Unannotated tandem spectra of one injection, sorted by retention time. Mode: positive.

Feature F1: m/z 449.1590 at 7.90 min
[351.215[999], 409.166[276], 409.186[201], 352.215[191], 352.231[122], 410.187[80], 293.090[65], 211.056[63], 289.147[49], 269.211[42], 240.282[41], 351.186[41], 301.108[40]]

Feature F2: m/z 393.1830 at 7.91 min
[194.120[999], 194.108[829], 293.153[393], 149.029[237], 99.046[207], 318.254[196], 195.119[163], 305.239[146], 261.163[139], 163.050[135], 353.137[119], 133.104[112], 363.270[112], 96.082[105], 107.072[105], 239.130[105], 214.131[102], 294.717[102], 263.169[95], 217.182[91], 307.000[91], 227.169[88], 239.260[88], 276.194[88], 375.186[88], 375.209[88], 141.089[81], 229.156[81]]

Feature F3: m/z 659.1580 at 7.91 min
[229.047[999], 207.066[317], 265.110[252], 229.061[180], 435.104[146], 230.045[142], 149.027[83], 641.387[77], 413.129[75], 565.229[72], 537.135[70], 207.077[61], 99.046[55], 266.108[55], 305.104[53], 396.175[53], 641.360[51], 336.124[49], 393.109[49], 528.436[46], 447.730[42], 493.000[41], 565.373[41]]

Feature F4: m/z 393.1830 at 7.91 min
[194.115[999], 235.053[220], 145.020[207], 291.130[181], 94.056[177], 353.809[169], 100.113[160], 192.105[160], 261.075[152], 288.197[122], 312.158[122], 305.249[118], 139.041[114], 285.264[114], 107.083[110], 115.099[110], 181.138[110], 221.128[110], 96.095[105], 121.100[105], 193.952[105], 271.038[105], 293.161[105], 133.103[101], 172.109[101], 191.114[101], 237.144[101], 287.235[101]]

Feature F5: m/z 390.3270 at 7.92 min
[328.326[999], 284.295[294], 372.347[185], 329.328[108], 309.168[61], 117.054[50], 169.110[50], 302.308[50], 289.056[49], 193.119[44], 275.168[42], 132.099[40], 285.306[40]]

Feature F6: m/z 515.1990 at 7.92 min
[229.055[999], 265.105[563], 475.225[554], 471.196[531], 397.253[504], 479.221[494], 304.165[485], 409.234[485], 125.104[475], 149.033[475], 207.121[475], 386.278[456], 487.243[436], 251.096[407], 245.113[369], 324.159[359], 475.207[349], 497.209[339], 84.049[330], 187.120[330], 405.968[330], 197.115[320], 199.151[320], 264.054[320], 327.166[320], 479.323[320], 310.094[301], 319.034[301]]

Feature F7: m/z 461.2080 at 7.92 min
[461.203[999], 189.024[900], 410.204[875], 420.228[703], 194.088[678], 372.176[641], 379.246[604], 304.319[493], 421.162[493], 356.063[481], 166.095[469], 339.162[444], 433.196[432], 135.133[419], 195.120[419], 279.116[419], 289.150[419], 403.153[419], 319.090[382], 158.056[370], 263.131[358], 246.116[345], 433.210[333], 188.089[321], 341.246[321], 400.270[321], 192.060[308], 241.148[308]]

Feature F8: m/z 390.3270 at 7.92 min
[328.322[999], 284.292[202], 349.177[162], 329.316[133], 329.332[127], 353.247[120], 226.116[80], 197.110[72], 331.190[69], 132.103[64], 359.143[58], 146.121[56], 372.345[55], 228.967[48], 285.062[48], 220.148[45], 373.346[43], 303.229[42], 313.071[40], 313.086[40]]

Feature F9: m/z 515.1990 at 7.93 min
[321.135[999], 268.088[663], 178.131[472], 291.093[445], 429.136[418], 237.108[400], 210.084[382], 172.106[372], 307.122[372], 259.159[363], 305.092[363], 120.984[345], 305.167[327], 174.030[318], 394.175[318], 475.257[309], 323.226[300], 433.076[300], 229.051[299], 474.198[291], 397.198[263], 142.121[254], 221.122[254], 307.145[254], 326.138[254], 389.159[254], 417.230[254], 305.138[245]]

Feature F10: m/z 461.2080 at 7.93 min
[329.190[999], 111.090[884], 379.195[884], 345.175[868], 403.186[818], 110.062[721], 207.104[704], 83.083[655], 322.087[655], 208.106[638], 375.194[638], 379.167[638], 133.101[557], 285.148[557], 314.291[557], 401.275[557], 443.323[557], 225.027[540], 276.189[540], 345.098[540], 405.195[540], 453.718[540], 138.092[531], 372.261[524], 131.069[508], 257.060[508], 304.270[508], 238.177[491]]

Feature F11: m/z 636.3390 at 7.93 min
[401.220[999], 201.114[465], 273.167[352], 601.330[276], 201.107[201], 201.124[198], 602.331[182], 386.117[134], 601.313[120], 208.085[111], 365.256[89], 207.075[76], 618.529[76], 267.191[74], 477.211[68], 402.228[66], 473.264[66], 541.308[65], 121.071[63], 308.228[63], 129.048[61], 202.113[61], 300.205[61], 521.304[58], 225.118[56], 327.220[56], 333.136[55], 568.746[55]]

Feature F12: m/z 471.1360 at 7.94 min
[427.184[999], 427.169[664], 428.176[368], 272.056[245], 428.199[243], 172.013[233], 436.266[195], 397.175[170], 296.171[145], 270.115[142], 412.131[132], 453.267[129], 297.031[127], 327.151[126], 133.083[120], 427.369[120], 425.203[116], 146.072[110], 389.187[110], 195.125[107], 347.108[107], 157.094[104], 335.165[104], 412.261[101], 263.096[97], 434.285[97], 211.064[94], 297.235[94]]

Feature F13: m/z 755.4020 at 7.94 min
[755.405[999], 720.873[61], 738.419[44], 409.187[41], 645.830[36], 209.077[34], 530.882[29], 540.755[29], 691.372[29], 338.179[28], 528.181[27], 663.212[27], 285.205[26], 739.287[26], 396.204[24], 513.210[24], 531.730[24], 87.054[23], 430.154[23], 506.773[23], 131.093[22], 243.124[22], 275.157[21], 425.194[21], 641.311[21], 710.880[21], 727.671[21], 747.848[21]]

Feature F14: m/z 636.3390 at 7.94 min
[401.219[999], 201.113[415], 273.172[317], 601.322[228], 619.247[127], 207.068[118], 176.883[102], 412.242[96], 201.128[87], 255.158[76], 509.255[75], 129.052[71], 602.319[65], 591.295[65], 238.139[60], 493.257[60], 636.342[59], 292.187[57], 544.393[56], 273.187[53], 318.124[53], 554.795[50], 421.142[49], 529.277[49], 590.308[49], 474.290[47], 554.174[47], 387.235[46]]

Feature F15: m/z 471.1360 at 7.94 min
[427.182[999], 428.184[492], 272.062[317], 427.169[308], 283.090[234], 229.053[224], 149.030[191], 366.733[171], 207.060[158], 327.143[148], 273.058[145], 413.213[143], 324.247[140], 371.106[140], 453.189[140], 454.227[135], 435.208[123], 173.133[122], 353.204[120], 415.172[117], 425.211[115], 346.172[112], 371.219[109], 389.139[107], 411.297[107], 153.027[104], 426.223[102], 234.156[99]]

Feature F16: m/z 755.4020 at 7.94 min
[755.402[999], 143.097[71], 437.173[58], 271.120[49], 709.317[44], 703.409[41], 545.240[40], 443.129[38], 519.257[38], 273.223[37], 610.675[36], 662.974[35], 447.242[33], 727.371[33], 734.790[33], 221.160[32], 393.323[31], 655.332[31], 468.712[30], 507.163[30], 530.443[30], 582.712[30], 738.406[30], 593.378[29], 625.714[29], 505.225[28], 562.765[28], 621.184[28]]

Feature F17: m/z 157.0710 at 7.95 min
[141.067[999], 142.077[941], 141.077[575], 115.056[366], 128.063[286], 143.078[113], 115.064[111], 117.074[84], 91.054[77], 116.063[63], 129.068[61], 89.040[59], 132.072[50], 154.084[50], 128.073[46], 116.052[44], 157.068[44], 102.039[42], 103.055[42], 127.059[42], 130.069[42]]

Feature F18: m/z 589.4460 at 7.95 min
[483.254[999], 527.211[825], 228.168[809], 385.319[777], 334.321[729], 396.241[714], 514.590[714], 89.059[682], 295.228[666], 166.088[650], 174.158[603], 569.696[587], 430.133[571], 446.939[539], 308.147[476], 503.260[476], 105.073[460], 245.081[460], 263.134[444], 149.028[428], 288.175[428], 312.130[428], 527.181[428], 169.087[412], 310.082[412], 515.282[412], 522.302[412], 524.828[412]]

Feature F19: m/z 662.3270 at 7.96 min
[617.108[999], 601.252[983], 454.158[840], 581.367[761], 514.285[745], 588.807[713], 477.402[698], 657.106[634], 161.084[619], 265.100[619], 324.195[619], 542.256[603], 587.115[571], 413.125[555], 606.232[555], 627.429[555], 646.372[539], 582.314[523], 603.006[492], 249.077[476], 287.190[476], 459.300[476], 479.174[476], 523.227[476], 352.174[460], 237.089[444], 248.058[444], 260.127[444]]

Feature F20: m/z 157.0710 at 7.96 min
[141.071[999], 115.056[346], 142.072[303], 142.080[278], 129.075[204], 128.067[201], 91.053[121], 143.089[85], 118.041[59], 157.073[54], 116.059[52], 116.066[52], 128.048[52], 55.052[49], 128.058[49], 131.050[49]]

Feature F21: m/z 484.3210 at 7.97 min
[101.060[999], 219.172[864], 266.177[712], 220.172[308], 289.156[204], 194.194[195], 219.192[173], 299.188[170], 280.118[167], 178.149[151], 443.282[131], 443.164[123], 397.180[112], 57.986[106], 265.105[106], 433.722[95], 291.169[92], 363.197[92], 277.123[87], 285.766[87], 337.216[87], 355.689[84], 367.148[84], 388.275[81], 402.205[81], 357.245[78], 248.162[75], 444.165[75]]

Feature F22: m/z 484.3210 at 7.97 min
[101.060[999], 219.178[737], 219.167[250], 266.176[220], 220.179[195], 363.136[117], 389.168[111], 209.081[88], 399.202[86], 426.150[78], 403.233[68], 410.011[62], 315.130[60], 102.068[58], 191.150[56], 201.108[56], 369.184[55], 213.132[51], 308.160[51], 177.148[49], 289.245[49], 379.171[49], 395.244[49], 221.095[47], 257.117[47], 260.090[47], 263.126[47], 295.074[47]]

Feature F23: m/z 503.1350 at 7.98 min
[288.097[999], 214.096[715], 214.084[674], 420.158[524], 391.121[494], 207.070[385], 297.085[347], 149.023[322], 161.100[256], 275.166[247], 189.056[191], 192.138[191], 251.090[186], 116.118[182], 413.139[178], 445.272[156], 119.078[147], 206.152[147], 218.149[134], 165.063[130], 335.156[130], 399.304[130], 469.742[130], 59.051[126], 361.119[126], 279.083[121], 337.217[121], 121.102[117]]

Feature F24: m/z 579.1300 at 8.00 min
[207.066[999], 149.025[468], 413.128[105], 355.081[92], 208.070[53]]

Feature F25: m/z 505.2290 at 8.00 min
[357.195[999], 459.220[557], 285.175[503], 464.204[496], 265.140[488], 186.137[481], 403.145[427], 251.096[366], 477.752[328], 465.200[328], 91.053[290], 441.685[290], 429.112[259], 207.072[252], 265.152[252], 360.214[252], 407.301[252], 428.238[252], 279.178[244], 324.183[237], 322.146[229], 418.797[229], 191.109[221], 390.188[221], 130.056[214], 205.163[214], 335.203[214], 356.216[214]]

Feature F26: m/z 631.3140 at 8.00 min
[631.316[999], 437.220[130], 375.075[93], 439.256[67], 602.821[67], 614.404[57], 533.990[56], 419.167[54], 422.130[54], 532.257[54], 614.258[54], 409.185[50], 569.256[48], 379.232[41], 410.355[41], 490.143[40], 573.279[38], 145.086[37], 540.102[37], 612.296[36], 246.117[34], 613.327[33], 623.253[33], 123.077[32], 397.245[32], 423.233[32], 595.377[32], 199.145[30]]

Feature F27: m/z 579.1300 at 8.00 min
[207.065[999], 149.024[447], 480.258[93], 413.125[87], 150.027[62], 355.078[54], 208.071[53]]

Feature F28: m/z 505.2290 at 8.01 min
[285.182[999], 205.134[844], 487.210[733], 357.181[677], 421.165[622], 339.197[577], 177.069[566], 123.121[544], 312.064[522], 251.087[511], 403.139[511], 446.230[511], 502.453[500], 196.175[489], 447.222[489], 442.325[455], 285.167[444], 183.110[433], 165.106[411], 331.153[389], 235.060[378], 421.146[370], 248.165[366], 405.118[366], 418.241[366], 459.197[366], 293.147[355], 199.087[344]]

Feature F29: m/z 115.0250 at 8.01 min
[89.037[999], 90.044[462], 89.046[292], 75.010[255], 63.030[221], 54.017[147], 88.032[134], 74.011[127], 73.012[121], 113.034[121]]

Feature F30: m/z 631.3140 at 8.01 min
[631.322[999], 291.201[144], 480.167[113], 601.343[107], 623.875[105], 471.245[98], 570.272[94], 280.006[92], 598.289[76], 121.087[74], 525.305[74], 457.962[65], 465.196[62], 495.244[61], 613.281[53], 540.293[49], 250.178[46], 513.326[45], 383.205[43], 517.349[43], 572.434[43], 623.846[43], 425.204[42], 601.297[42], 358.181[40], 475.095[39], 331.143[37], 124.927[36]]

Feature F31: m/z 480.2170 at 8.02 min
[399.230[999], 406.206[756], 245.012[671], 412.220[625], 338.142[600], 412.202[589], 384.221[557], 421.233[543], 434.326[543], 364.231[514], 182.039[500], 331.155[500], 422.961[485], 252.203[428], 447.327[428], 99.046[400], 209.031[400], 326.178[400], 443.262[385], 174.133[371], 350.162[371], 161.093[357], 219.141[357], 402.153[357], 128.090[343], 173.105[343], 252.070[343], 268.133[343]]

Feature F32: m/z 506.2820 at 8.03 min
[506.288[999], 265.158[680], 307.188[601], 214.034[476], 447.100[343], 365.205[330], 374.254[317], 285.190[297], 403.161[297], 458.228[297], 488.204[284], 289.158[271], 445.323[271], 261.138[258], 265.137[251], 288.033[251], 309.161[251], 157.031[244], 276.176[225], 282.066[218], 373.174[211], 488.355[211], 295.133[205], 366.177[205], 398.112[205], 414.091[205], 242.118[198], 271.144[198]]

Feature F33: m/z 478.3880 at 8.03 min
[411.200[999], 328.327[292], 328.315[290], 284.298[264], 265.145[213], 329.320[184], 67.055[138], 205.116[135], 397.278[135], 205.127[118], 438.214[112], 437.206[90], 362.157[87], 351.259[80], 416.365[71], 252.148[67], 320.242[67], 320.169[66], 433.151[66], 375.228[64], 234.171[62], 266.291[60], 253.126[58], 372.157[58], 396.265[58], 417.384[55], 266.152[53], 279.107[53]]

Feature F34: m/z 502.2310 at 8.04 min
[486.749[999], 166.137[957], 456.247[957], 213.121[704], 285.232[704], 372.290[634], 439.251[591], 268.042[535], 265.046[521], 425.248[478], 204.921[464], 195.095[450], 426.236[450], 193.081[436], 228.013[436], 249.136[436], 305.148[436], 340.958[436], 317.108[422], 181.106[408], 403.199[408], 308.058[380], 140.007[366], 231.105[366], 245.199[366], 265.114[366], 328.141[366], 336.250[366]]

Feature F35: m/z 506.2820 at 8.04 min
[266.153[999], 237.160[950], 357.195[785], 391.650[724], 272.124[684], 506.276[664], 265.138[594], 223.094[563], 263.126[562], 261.049[553], 243.128[533], 465.210[493], 296.335[463], 409.227[463], 297.876[443], 443.208[425], 99.041[422], 465.243[392], 384.204[382], 449.181[382], 266.143[373], 449.245[372], 122.064[362], 244.045[352], 269.119[352], 370.154[352], 461.310[342], 238.095[332]]

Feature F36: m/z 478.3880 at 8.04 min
[411.200[999], 265.158[363], 416.368[264], 438.199[214], 411.217[196], 328.316[183], 437.191[179], 437.206[168], 284.293[168], 367.115[147], 403.249[132], 205.111[128], 141.094[122], 378.314[120], 293.266[117], 213.129[109], 460.404[105], 305.856[103], 218.104[99], 326.163[99], 265.142[97], 233.113[92], 329.347[92], 350.067[90], 219.186[88], 460.386[88], 237.141[86], 90.069[84]]

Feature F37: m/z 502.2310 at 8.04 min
[161.099[999], 485.255[929], 389.201[901], 441.268[901], 438.263[746], 267.091[732], 295.115[718], 247.138[704], 334.180[648], 342.225[648], 117.095[634], 443.237[620], 279.169[605], 426.345[591], 459.107[577], 486.295[577], 424.137[549], 458.739[535], 294.141[507], 379.128[493], 485.148[479], 429.295[436], 199.017[422], 203.102[422], 301.144[422], 442.160[422], 284.047[394], 334.072[394]]

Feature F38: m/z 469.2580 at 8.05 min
[411.203[999], 263.103[312], 388.291[209], 152.072[192], 387.156[185], 262.093[158], 342.282[154], 278.208[147], 370.101[147], 385.245[144], 429.264[144], 269.068[130], 411.177[128], 388.166[123], 425.253[117], 199.104[113], 300.078[103], 155.107[96], 250.186[96], 305.147[96], 305.213[93], 335.137[93], 351.195[93], 425.318[93], 176.118[89], 412.194[89], 452.252[89], 251.158[86]]

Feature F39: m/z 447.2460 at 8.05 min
[107.092[999], 233.122[602], 268.265[530], 289.142[506], 238.154[494], 199.164[445], 331.195[445], 256.248[433], 400.246[433], 207.065[421], 367.249[409], 246.054[397], 261.154[373], 311.163[373], 294.206[361], 430.299[361], 162.131[349], 242.910[349], 305.160[349], 152.074[337], 218.167[337], 177.127[325], 328.294[325], 272.124[313], 307.148[301], 335.183[301], 362.162[301], 384.161[301]]

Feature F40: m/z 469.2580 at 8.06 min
[411.197[999], 411.211[729], 220.931[447], 289.218[417], 347.121[368], 395.174[355], 441.341[343], 232.121[288], 349.181[288], 169.147[276], 373.183[270], 433.248[263], 262.203[251], 268.264[245], 278.195[245], 234.205[233], 265.114[227], 423.317[227], 138.095[221], 351.141[221], 304.222[214], 440.236[190], 187.069[184], 318.153[178], 285.170[172], 329.110[165], 59.051[159], 324.200[159]]

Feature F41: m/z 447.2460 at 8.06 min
[387.179[999], 347.156[829], 281.140[795], 237.987[778], 98.103[727], 359.268[693], 194.121[677], 120.082[660], 417.247[643], 227.111[575], 139.079[524], 406.206[524], 429.335[524], 123.049[507], 239.105[507], 307.160[507], 367.292[491], 150.105[474], 222.107[474], 355.220[474], 213.199[457], 227.065[457], 247.025[457], 284.092[457], 175.056[440], 405.306[440], 305.123[423], 384.242[423]]

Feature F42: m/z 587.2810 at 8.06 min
[487.288[999], 500.250[793], 500.263[776], 294.125[670], 558.283[616], 461.248[606], 165.091[478], 251.133[457], 500.227[457], 500.309[457], 293.149[404], 416.998[383], 423.255[383], 488.095[372], 135.116[361], 478.367[361], 570.172[361], 388.284[351], 472.243[319], 502.214[319], 83.052[308], 385.200[308], 433.261[298], 569.353[298], 244.089[287], 268.266[276], 297.047[276], 168.105[266]]

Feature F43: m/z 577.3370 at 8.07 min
[577.341[999], 385.179[127], 490.269[117], 491.265[99], 490.248[91], 268.260[87], 490.289[87], 265.109[84], 540.368[82], 295.147[72], 451.326[69], 496.382[69], 507.247[69], 429.131[62], 474.298[62], 446.168[60], 345.168[52], 396.238[52], 130.061[50], 268.275[47], 546.830[47], 434.746[46], 236.065[44], 323.154[44], 300.140[43], 505.157[43], 531.316[41], 237.101[40]]

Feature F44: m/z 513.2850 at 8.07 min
[206.053[999], 471.200[945], 473.305[669], 473.285[578], 335.314[577], 473.188[283], 473.275[231], 435.243[215], 414.096[210], 327.198[205], 369.180[194], 495.261[184], 304.142[178], 438.186[168], 337.226[163], 135.114[157], 225.083[157], 298.120[157], 469.825[157], 504.279[157], 453.332[152], 398.141[147], 136.006[142], 298.242[142], 464.280[142], 176.951[136], 291.115[136], 327.143[136]]

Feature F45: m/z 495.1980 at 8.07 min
[313.323[999], 495.195[816], 411.201[590], 313.311[416], 321.155[356], 247.127[335], 455.165[324], 339.138[287], 340.161[255], 268.272[245], 83.093[223], 104.073[223], 370.271[202], 139.920[181], 237.152[181], 436.204[181], 93.075[175], 303.089[175], 305.239[175], 313.341[165], 195.094[159], 254.173[159], 396.306[159], 147.086[154], 152.077[154], 191.099[149], 366.198[149], 435.111[149]]

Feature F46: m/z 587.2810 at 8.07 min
[479.176[999], 500.229[691], 369.112[666], 467.209[666], 470.796[666], 558.285[658], 578.802[617], 393.226[604], 265.115[531], 292.118[506], 392.202[506], 501.252[494], 511.900[481], 524.888[481], 559.269[481], 488.307[456], 420.203[432], 244.117[420], 405.185[420], 133.089[407], 203.173[407], 348.185[407], 404.176[407], 127.110[370], 282.173[370], 368.264[370], 558.269[361], 273.138[358]]

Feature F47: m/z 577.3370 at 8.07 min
[490.262[999], 490.246[371], 268.273[344], 268.262[329], 549.341[305], 193.118[290], 473.304[290], 222.130[252], 322.147[252], 466.146[252], 493.188[252], 517.375[252], 311.238[244], 374.043[221], 442.281[221], 533.314[221], 383.221[214], 403.066[206], 504.240[206], 189.088[199], 326.187[199], 265.154[191], 282.097[191], 313.325[191], 373.203[191], 394.705[191], 436.215[191], 487.263[191]]

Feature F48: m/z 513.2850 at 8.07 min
[473.304[999], 268.266[466], 513.289[465], 206.046[450], 471.209[409], 382.133[316], 273.144[156], 335.316[145], 381.163[137], 240.164[128], 456.373[121], 335.303[118], 305.110[115], 333.184[115], 473.194[115], 430.197[112], 495.215[112], 504.254[112], 467.228[109], 331.119[105], 146.087[99], 257.194[89], 295.095[89], 177.077[86], 385.240[83], 412.202[83], 504.761[83], 230.218[80]]

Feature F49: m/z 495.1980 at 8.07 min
[495.202[999], 313.319[586], 411.202[515], 268.258[318], 400.222[217], 478.282[183], 475.270[172], 455.187[153], 357.295[146], 381.292[146], 463.295[138], 269.270[134], 333.012[131], 246.184[123], 301.179[123], 406.310[123], 439.207[116], 231.116[112], 465.771[112], 143.110[108], 170.091[105], 177.122[105], 181.127[101], 271.087[101], 404.159[101], 404.663[101], 278.111[97], 99.048[93]]

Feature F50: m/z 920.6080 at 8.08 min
[920.600[999], 695.948[205], 695.445[159], 696.451[100], 561.834[64], 473.314[58], 268.260[54], 474.310[42], 695.471[36], 696.482[33], 696.965[33], 473.292[31], 451.327[25], 741.316[24], 268.272[23], 911.979[20], 206.050[19], 889.454[19], 117.090[17], 791.844[15], 265.114[15], 696.422[15], 335.307[14], 696.939[14], 531.289[14], 541.153[14], 598.822[13], 697.456[13]]

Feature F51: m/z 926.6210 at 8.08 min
[926.621[999], 475.309[77], 659.352[75], 473.297[72], 474.302[52], 451.328[49], 336.321[37], 475.298[31], 751.862[31], 395.476[25], 411.203[25], 748.350[23], 476.296[21], 332.185[19], 763.405[17], 806.723[17], 839.252[15], 871.430[15], 682.424[14], 743.337[14], 268.269[13], 454.347[13], 888.882[13], 699.427[13], 891.490[13], 918.442[13], 55.053[12], 392.089[12]]

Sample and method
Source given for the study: cover crops
Preparation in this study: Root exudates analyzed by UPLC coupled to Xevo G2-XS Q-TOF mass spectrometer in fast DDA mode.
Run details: material: root exudate
Study: CoverCrop RootExudates LCMS/MS DDA
Repository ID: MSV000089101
